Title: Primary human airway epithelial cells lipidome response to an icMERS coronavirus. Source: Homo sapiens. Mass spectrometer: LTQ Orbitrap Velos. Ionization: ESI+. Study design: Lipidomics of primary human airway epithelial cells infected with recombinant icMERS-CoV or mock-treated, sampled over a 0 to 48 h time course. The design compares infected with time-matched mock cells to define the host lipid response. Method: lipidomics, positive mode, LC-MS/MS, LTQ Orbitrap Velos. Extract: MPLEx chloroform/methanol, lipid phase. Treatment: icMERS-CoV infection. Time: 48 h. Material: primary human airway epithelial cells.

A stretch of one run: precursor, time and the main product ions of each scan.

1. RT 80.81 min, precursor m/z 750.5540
707.5726   1000
732.6556   213
390.2714   189
626.7404   120
652.7136   115
412.3257   73
609.6815   61
587.6000   54
733.6249   47
361.2987   47
665.1597   47
364.4518   42
690.5148   41
708.5541   39

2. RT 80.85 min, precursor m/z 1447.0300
872.6951   1000
871.6716   508
854.6986   396
1429.8501   354
853.9518   233
1428.8169   178
843.7828   167
575.6552   112
900.6489   106
690.7700   88
844.5652   85
899.5729   83
1357.1466   80
969.2042   78

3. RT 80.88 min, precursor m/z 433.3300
320.9600   1000
322.9602   489
289.1661   463
415.3258   420
275.2338   405
127.0896   280
141.1107   274
416.3777   255
373.2678   146
307.1875   134
210.9834   116
148.9853   102
293.2525   100
318.9979   96

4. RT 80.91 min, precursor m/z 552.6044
534.7057   1000
296.3617   541
535.6912   472
297.3429   119
496.4015   77

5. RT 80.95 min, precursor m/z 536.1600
299.0600   1000
281.0495   600
149.0440   528
417.8548   454
415.0341   324
476.8676   315
344.9741   242
167.0544   151
359.0263   141
320.9176   138
358.8416   116
223.0620   101
221.0830   91
341.0158   74

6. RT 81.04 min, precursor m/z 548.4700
548.4691   1000
264.2654   688
415.8538   397
109.0999   392
446.3272   304
442.0934   280
306.1415   264
362.8607   258
506.0605   256
530.4305   254
121.1010   254

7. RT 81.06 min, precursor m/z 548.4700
530.4804   1000
531.5351   734
488.4163   354
490.3309   147
474.6839   137
489.3254   136
502.5385   91
471.2861   90
512.4964   89
472.9095   78
504.6057   78
418.0194   77
463.2710   75
461.2021   64

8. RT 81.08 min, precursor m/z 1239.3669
1222.3396   1000
1221.4418   967
783.0284   682
1204.2563   588
603.6148   564
1197.4971   449
1057.2950   440
903.8247   410
969.0499   385
1196.8209   379
1002.2073   341
1154.8313   299
1179.4523   273
1153.0658   257

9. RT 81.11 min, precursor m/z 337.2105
319.3002   1000
277.2614   290
320.2635   204
295.3624   142
291.2224   112
238.2823   112
301.3623   111
293.2323   96
195.1631   93
279.3227   91
294.7571   86
309.2800   83
123.1136   74
235.2505   64

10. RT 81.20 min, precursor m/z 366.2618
348.2326   1000
306.2517   546
366.2623   354
349.2213   347
308.1857   185
239.3015   124
324.2893   120
307.1939   111
323.1149   84
226.1462   82
350.1745   74
282.0626   72
268.2397   72
322.3019   65

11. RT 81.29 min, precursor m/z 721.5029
703.7050   1000
184.2015   632
661.2753   566
595.4576   525
597.5925   524
580.6896   448
705.0840   444
702.6123   389
663.5820   379
623.6838   324
662.2483   296
704.4583   259
636.3347   241
685.5238   212

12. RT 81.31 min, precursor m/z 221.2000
203.0984   1000
179.1589   286
161.0142   259
165.1813   247
193.1882   180
175.1361   157
204.0747   103
177.1592   85
125.0997   71
81.0816   69
148.0419   60
163.1127   55
145.1518   49
157.0545   49

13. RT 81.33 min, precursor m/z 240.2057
181.1403   1000
100.0846   356
222.1402   122
180.1192   67
164.1304   65
223.1302   57
141.0964   51
182.0294   35
114.1262   31

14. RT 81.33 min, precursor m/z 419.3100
360.8365   1000
117.0691   178
149.0223   174
378.8463   37
335.8279   36
359.8432   35

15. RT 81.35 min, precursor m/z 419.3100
275.0988   1000
127.1026   468
401.3057   438
293.2056   273
297.1564   215
149.0265   195
402.2937   182
221.1395   156
359.3583   140
360.8427   126
383.3428   85
377.1727   68
117.1213   53
345.0480   48

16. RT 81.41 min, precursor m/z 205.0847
149.1159   1000
163.1761   319
187.1684   297
145.1352   169
164.0704   135
147.0318   83
188.2430   78
160.1505   40
162.1977   34

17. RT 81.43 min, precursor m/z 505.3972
487.3959   1000
445.2432   411
488.2628   289
447.3093   202
496.9680   184
281.0595   146
417.1397   124
283.0315   122
431.0882   96
469.4411   91
421.0227   87
463.2706   78
443.3747   69
389.3766   65

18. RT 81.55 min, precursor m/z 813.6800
184.0394   1000
795.7578   363
728.5684   84
726.6260   84
753.6676   77
606.8164   72
754.7855   71
208.0439   63
628.7512   43
755.9264   41
715.8147   33

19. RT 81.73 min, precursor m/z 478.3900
419.8501   1000
360.8362   278
322.9125   266
418.8530   123
304.9025   120
263.8992   41

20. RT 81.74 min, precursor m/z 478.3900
460.3474   1000
461.3308   612
419.2411   322
418.3604   301
420.1389   239
436.3655   127
459.5320   121
437.2568   120
433.4737   119
447.5094   114
337.3873   112
361.0020   101
434.5039   93
400.2856   91

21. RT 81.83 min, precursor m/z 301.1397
283.3311   1000
241.2142   855
259.2250   246
245.1487   210
243.2227   171
227.9926   160
255.2932   153
257.1653   140
181.1785   107
285.2712   102
138.1515   94
239.2502   83
187.0992   73
231.2532   70

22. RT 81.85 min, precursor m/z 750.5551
707.5416   1000
732.6375   234
626.6470   214
390.2802   165
652.7010   122
412.4027   102
609.6285   76
361.4032   51
733.7163   50
587.7311   48
690.7102   45
715.6874   42
633.0245   35
591.5472   32

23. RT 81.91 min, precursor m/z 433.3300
98.9837   1000
210.9487   335
208.9520   277
320.9161   59
149.0221   53
322.9138   35
212.9448   33
154.1189   31

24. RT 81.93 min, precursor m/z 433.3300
320.9153   1000
322.9286   788
415.3565   656
289.2312   504
275.1214   484
141.1086   374
416.3592   354
127.0988   293
293.2654   143
307.2144   138
373.0275   125
99.0829   111
210.9729   107
148.9336   103

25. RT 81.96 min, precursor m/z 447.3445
289.1520   1000
141.0722   647
307.2208   316
85.0912   197
99.0962   153
431.1798   85
148.9643   53
429.3645   32

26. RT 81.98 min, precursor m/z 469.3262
451.2527   1000
329.2540   834
409.2322   724
452.4394   588
411.3676   177
385.3080   154
461.0999   134
425.2892   131
410.3194   127
427.3436   116
330.3021   87
367.4120   82

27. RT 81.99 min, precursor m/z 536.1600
299.0600   1000
281.0495   610
415.0341   560
476.8676   548
149.0439   446
417.8545   273
359.0261   160
344.9741   135
167.0545   129
223.0621   104
503.1051   90
221.0828   88
320.9171   86
341.0160   77

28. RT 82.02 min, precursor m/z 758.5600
184.0675   1000
503.1616   493
281.0790   409
429.1217   270
740.5574   246
504.1254   116
392.3397   100
699.6924   79
355.0925   76
617.7003   73
364.3963   59
341.0895   57
741.6321   52
415.0598   42

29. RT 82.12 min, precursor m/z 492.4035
447.4056   1000
474.4958   592
475.3447   348
432.1470   343
433.3819   204
434.2729   159
407.3487   95
393.3683   82
449.4725   79
457.4441   74
450.4791   73
414.3441   70
404.3482   62
391.4376   59

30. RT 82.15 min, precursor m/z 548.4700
95.0850   1000
300.9040   838
97.1007   735
109.1001   700
168.8274   699
379.1911   672
400.9747   631
123.1161   604
121.1342   601
488.9218   598
277.7891   583
98.1046   575
227.9125   574
526.2043   545

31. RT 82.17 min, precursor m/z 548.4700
530.5585   1000
531.5464   509
475.4615   333
489.3147   160
488.1917   157
539.7473   89
463.1356   78
513.4445   76
362.3914   75
490.3809   73
486.8901   70
306.2037   68
474.5794   67
471.3488   62

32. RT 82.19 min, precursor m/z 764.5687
746.7386   1000
721.7463   460
640.7502   348
605.5139   272
705.7002   264
747.7598   223
579.6859   155
706.6704   144
641.7958   138
627.8362   137
508.1060   130
704.3137   124
748.5187   114
679.5978   111

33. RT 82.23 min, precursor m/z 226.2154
167.1627   1000
166.0990   563
86.0864   260
208.1750   231
100.0714   193
150.1005   167
209.2348   105
180.1091   33
155.2031   31
168.2002   30

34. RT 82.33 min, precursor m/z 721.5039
703.7822   1000
595.3729   589
184.0686   554
597.6794   391
661.4951   374
580.7704   368
704.6033   366
702.9240   337
606.7501   268
663.3892   233
623.7195   192
636.3795   163
662.4465   146
637.3635   138

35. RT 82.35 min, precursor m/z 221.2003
203.0767   1000
118.1154   218
165.1409   214
193.1714   170
163.0804   149
161.0642   149
177.1332   121
179.1698   87
151.1774   86
147.1426   73
175.1678   58
159.1740   54
123.1166   47
139.0848   46

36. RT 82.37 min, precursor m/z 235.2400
118.1219   1000
105.0329   32

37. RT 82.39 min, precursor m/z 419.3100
360.8365   1000
117.0691   176
149.0224   175
335.8273   33

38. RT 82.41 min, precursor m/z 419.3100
275.1458   1000
127.0355   567
401.3282   506
297.1240   330
293.1416   318
148.9906   168
359.2990   158
402.2693   135
221.1872   97
361.0823   95
383.3708   84
261.0860   75
117.0480   74
375.3386   67

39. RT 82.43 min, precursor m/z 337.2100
319.1789   1000
277.1994   307
320.3312   242
279.1056   170
301.1248   141
294.1842   113
238.1837   102
295.1838   99
293.2371   98
207.1213   74
309.2626   73
249.1863   72
259.2039   67
253.0272   57

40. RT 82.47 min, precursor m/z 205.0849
135.1160   1000
196.2449   631
179.0201   568

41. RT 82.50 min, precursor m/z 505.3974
487.4122   1000
445.2406   310
447.3943   299
488.3232   249
281.1190   231
497.0256   226
283.1741   202
489.2111   162
461.3346   135
446.3912   121
463.0430   102
407.0935   99
469.3914   95
417.1600   91

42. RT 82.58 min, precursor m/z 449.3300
431.4402   1000
290.1802   693
291.2900   562
432.3163   349
142.1243   317
141.1879   302
391.3356   234
289.1127   210
308.1832   182
309.2540   174
433.1961   155
389.2570   105
403.3907   92
413.4230   88

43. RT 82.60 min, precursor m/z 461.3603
289.2301   1000
303.2143   825
141.0836   735
155.1210   715
443.3329   586
307.2007   568
99.0639   395
321.1976   378
444.3471   334
401.2051   332
149.0113   161
403.2417   122
405.2898   107
387.2500   88

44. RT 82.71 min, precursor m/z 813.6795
184.0599   1000
795.8306   333
754.7887   104
207.9535   101
728.5892   93
606.7512   75
726.6693   65
715.6830   59
184.9435   55
796.8190   49
753.7216   43
795.1975   41

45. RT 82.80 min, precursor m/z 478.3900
419.8501   1000
322.9124   283
360.8368   251
418.8538   148
304.9019   142
167.9921   32

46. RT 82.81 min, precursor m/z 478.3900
460.3368   1000
461.2442   722
418.8869   656
420.1774   447
360.9330   224
417.7909   154
433.4137   123
436.3202   118
435.3872   103
421.1988   103
469.8990   99
462.0678   98
437.1986   93
447.3746   92

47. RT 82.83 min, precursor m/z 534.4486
417.8545   1000
358.8413   329
320.9173   277
476.8674   210
322.9127   152
302.9066   136
392.8467   136
261.9041   131
279.9151   78
296.3301   75
263.8991   75
451.8600   70
304.9006   66
360.8369   48

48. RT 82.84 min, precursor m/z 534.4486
519.2086   1000
517.3788   403
503.1260   368
476.9856   355
518.4941   216
281.0723   196
475.9506   180
417.8966   163
435.9455   119
475.1774   117
492.3371   65
494.9473   55
416.9563   52
493.6800   49

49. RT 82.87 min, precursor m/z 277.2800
146.1537   1000
132.1107   375
259.1931   130
203.1279   35
219.1359   33

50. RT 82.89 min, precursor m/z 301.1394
283.2308   1000
259.2456   692
241.1542   451
245.1615   424
239.1470   330
292.7212   324
243.1866   304
258.3145   299
284.2580   279
201.0895   197
197.2060   184
215.1088   181
223.2110   176
96.0921   175

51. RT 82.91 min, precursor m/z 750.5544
707.6597   1000
732.6285   335
626.5790   241
390.3427   218
690.3992   136
652.6356   105
665.7091   86
733.7236   82
386.9377   81
412.3463   77
361.3480   59
706.6724   50
609.6577   49
459.2818   46

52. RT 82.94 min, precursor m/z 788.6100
184.0105   1000
603.6212   382
770.7784   102
771.6140   81
184.9892   76
730.7351   38
506.3112   35
728.6781   31

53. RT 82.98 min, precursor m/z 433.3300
98.9836   1000
210.9487   313
208.9516   273
320.9177   72
149.0226   56
322.9138   49
212.9453   35

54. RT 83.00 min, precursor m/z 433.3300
320.9339   1000
275.1003   769
322.9433   705
415.3185   697
289.1238   616
416.2406   361
141.1044   331
127.0205   289
293.1703   210
85.0889   177
307.1940   168
373.1153   162
318.9611   150
321.9366   117

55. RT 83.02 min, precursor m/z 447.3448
289.1026   1000
141.0852   617
307.2249   285
431.1479   68
149.0814   64
429.3908   42
287.9653   33

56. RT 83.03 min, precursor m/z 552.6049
534.7101   1000
296.3712   554
535.6797   546
496.3684   84
297.3480   77

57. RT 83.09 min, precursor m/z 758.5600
184.0601   1000
503.1769   694
281.0618   494
429.1188   339
740.7557   241
392.4080   122
355.1561   95
504.1380   94
617.7020   92
415.1370   90
341.1351   86
699.6907   73
184.8483   71
741.8732   71

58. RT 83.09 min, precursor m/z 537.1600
478.8625   1000
419.8497   383
322.9126   244
300.0604   175
416.0341   151
299.0599   141
453.8550   127
304.9023   117
149.0438   99
282.0499   90
281.0493   83
360.8364   64
435.8435   62
436.8524   55

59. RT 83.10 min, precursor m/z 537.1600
520.1555   1000
504.2063   322
478.9608   218
281.2322   212
282.1081   139
419.8958   104
477.9829   94
518.8541   78
299.3607   43
477.3080   40

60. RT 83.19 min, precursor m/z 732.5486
184.0493   1000
715.6447   521
714.8110   236
591.7141   163
714.0010   120
547.4136   113
672.9125   109
393.3293   89
671.9642   70
673.7574   54
392.2849   49
635.7050   39
674.7032   35
696.7931   30

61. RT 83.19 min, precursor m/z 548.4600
133.0849   1000
264.2680   847
531.8939   768
95.0851   746
328.7334   653
204.0243   597
349.8850   561
238.7544   539
267.0697   535
144.0069   501
210.9793   470

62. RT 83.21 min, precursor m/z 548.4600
530.5974   1000
531.4159   992
488.2638   698
475.4809   641
489.3618   314
513.5454   280
532.1927   259
490.3459   247
474.7961   198
417.1069   186
529.9069   141
503.1905   139
506.3465   118
463.2592   115

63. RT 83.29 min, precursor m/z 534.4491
474.8691   1000
492.8785   380
415.8573   378
475.8695   178
347.9198   171
288.9073   166
433.8669   157
322.9122   128
300.9067   112
306.9186   108
296.3294   101
493.8776   81
317.9097   74
318.9185   72

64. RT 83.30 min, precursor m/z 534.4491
516.5233   1000
474.2690   624
517.4258   561
475.1125   513
415.8653   375
296.2960   256
492.4303   255
476.0858   190
477.0935   168
526.0051   152
499.3667   125
490.3598   123
447.2695   112
493.3724   108

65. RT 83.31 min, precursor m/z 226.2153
167.1610   1000
166.1516   676
86.0962   344
208.1680   303
150.1031   253
100.1240   160
141.1817   139
155.1858   63
168.0531   53
123.1576   44

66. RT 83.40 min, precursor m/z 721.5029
703.7085   1000
704.6814   779
595.4351   746
184.0766   702
597.6003   673
702.9519   637
661.4185   602
662.4105   358
663.2719   226
580.5868   223
660.7238   208
679.6354   205
685.1171   183
636.4717   182

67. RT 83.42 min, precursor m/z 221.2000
203.1771   1000
204.0719   219
165.1701   147
179.1211   114
193.2332   93
175.1789   86
163.2097   69
159.1103   67
143.1734   38
121.1376   35
119.1294   33
145.0022   32

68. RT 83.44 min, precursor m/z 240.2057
181.1676   1000
100.0978   416
222.1310   105
180.2137   73
141.1532   59
164.2126   58
223.1856   44

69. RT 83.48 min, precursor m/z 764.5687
747.7087   1000
746.3199   650
679.6515   615
704.4595   596
640.7178   574
623.6562   558
705.6100   497
721.6926   490
579.6288   479
746.9379   449
184.0723   375
605.7300   251
627.5339   242
720.8593   232

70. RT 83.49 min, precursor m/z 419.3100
360.8366   1000
117.0691   218
149.0224   178
378.8476   46
359.8377   34

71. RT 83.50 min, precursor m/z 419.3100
275.0448   1000
127.0343   450
401.2859   401
293.1939   313
359.0908   252
297.2103   217
149.0480   177
85.0861   172
221.1706   140
402.3229   91
360.2074   76
361.1735   74
193.1516   71
377.2172   67

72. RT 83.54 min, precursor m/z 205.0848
149.1331   1000
112.9540   703

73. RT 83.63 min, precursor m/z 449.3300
431.3620   1000
291.1569   608
141.0848   540
290.2528   536
432.3002   429
309.2311   418
142.1711   289
289.2840   248
433.2047   220
308.3191   208
389.2223   204
391.2542   202
405.1527   138
337.2870   137

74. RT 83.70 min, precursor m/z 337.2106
319.2555   1000
277.1820   442
295.2514   188
279.2826   183
291.2695   154
301.2309   147
320.1905   147
253.1083   114
238.2318   112
221.2200   83
125.1146   73
236.2950   71
254.1734   70
167.2108   69

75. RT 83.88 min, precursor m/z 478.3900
419.8501   1000
322.9125   323
360.8364   279
418.8538   130
304.9025   124
437.8576   40

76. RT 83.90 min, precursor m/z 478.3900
460.3058   1000
461.4057   796
419.1059   556
418.1790   342
419.9737   231
393.3385   173
437.2798   113
361.0208   111
435.3562   105
394.2758   99
433.4838   96
450.3865   94
442.4301   92
407.4364   86

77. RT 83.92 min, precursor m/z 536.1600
299.0598   1000
281.0493   585
149.0439   572
417.8544   394
415.0338   318
344.9740   259
476.8671   214
167.0544   170
359.0257   151
320.9173   125
358.8414   117
223.0621   98
221.0827   91
239.0932   70

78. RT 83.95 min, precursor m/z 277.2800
146.1322   1000
132.1119   367
259.1826   143
235.1716   53
203.0726   44
217.0947   33

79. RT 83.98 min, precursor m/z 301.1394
283.2272   1000
241.2775   436
259.2466   422
284.3209   264
245.1708   198
257.1758   176
185.2234   168
243.0335   165
223.2199   124
201.1101   123
256.1509   121
171.0967   111
226.2678   96
267.2881   90

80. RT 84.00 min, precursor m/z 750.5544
707.6486   1000
390.3080   203
732.7971   166
652.6370   140
626.6984   127
733.6613   116
412.3481   93
627.6613   74
609.6331   66
690.5266   64
715.6465   63
706.2833   60
387.1491   56
732.1318   51

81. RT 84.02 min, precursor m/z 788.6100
184.0521   1000
603.6067   495
770.8438   103
771.6801   63
185.0350   52
728.7576   45
770.0116   31

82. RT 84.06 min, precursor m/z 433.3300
320.8978   1000
322.8916   778
415.3321   628
289.0778   542
275.2249   530
141.1277   351
416.3517   330
127.1006   279
373.1526   170
210.9984   144
319.0052   135
307.2425   129
293.2364   129
99.0952   107

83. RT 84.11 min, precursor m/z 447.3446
289.1074   1000
141.0818   615
307.1855   326
85.0762   195
99.0899   126
431.1786   81
149.1545   40
429.4120   32

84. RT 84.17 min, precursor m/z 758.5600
184.0029   1000
503.0939   494
280.9920   389
429.1118   275
740.7029   194
699.6329   94
741.8845   85
617.6635   71
355.0842   67
341.1162   63
282.0617   58
392.2880   57
504.1865   47
184.8035   42

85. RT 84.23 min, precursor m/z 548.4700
133.0849   1000
120.9944   743
360.8288   743
530.8847   722
531.8917   635
468.9253   612
433.8747   601
343.2117   563
238.1178   535
415.8506   526
369.9186   513
101.8519   494
355.4407   475
513.6092   472

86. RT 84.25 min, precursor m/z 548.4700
531.3880   1000
475.5202   593
530.4480   496
490.3129   274
489.3536   171
488.4389   153
430.3615   124
512.4657   107
474.5025   104
463.2678   104
460.9180   98
506.2002   93
445.2428   89
504.4644   84

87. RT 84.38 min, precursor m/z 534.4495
474.8694   1000
492.8784   412
415.8582   412
475.8707   296
288.9075   270
322.9128   193
433.8660   188
347.9204   176
306.9182   133
300.9078   132
296.3314   111
493.8796   75
304.9012   72
318.9193   70

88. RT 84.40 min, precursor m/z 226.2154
167.1683   1000
166.1080   602
86.1109   282
208.1437   276
100.0840   137
141.1052   127
209.1639   100
184.1641   94
168.1287   61
123.1307   32

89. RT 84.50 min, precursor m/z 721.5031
703.7380   1000
704.7446   747
184.0183   649
661.5568   641
595.5089   603
702.8313   575
597.6128   404
663.4396   286
679.4336   284
636.5016   280
579.6190   248
623.6440   223
606.6641   212
637.5472   205

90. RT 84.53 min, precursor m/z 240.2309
181.2003   1000
100.1183   335
222.1521   102
141.0882   64
223.1787   56
180.1859   50
164.1625   44
114.1535   34
198.2496   34

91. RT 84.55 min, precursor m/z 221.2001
203.2208   1000
148.8390   152
179.1607   124
193.2294   92
161.0658   85
123.0768   79
185.1449   75
204.1205   66
135.1637   64
151.1574   58
180.0708   57
175.1475   55
145.1866   55
163.2102   55
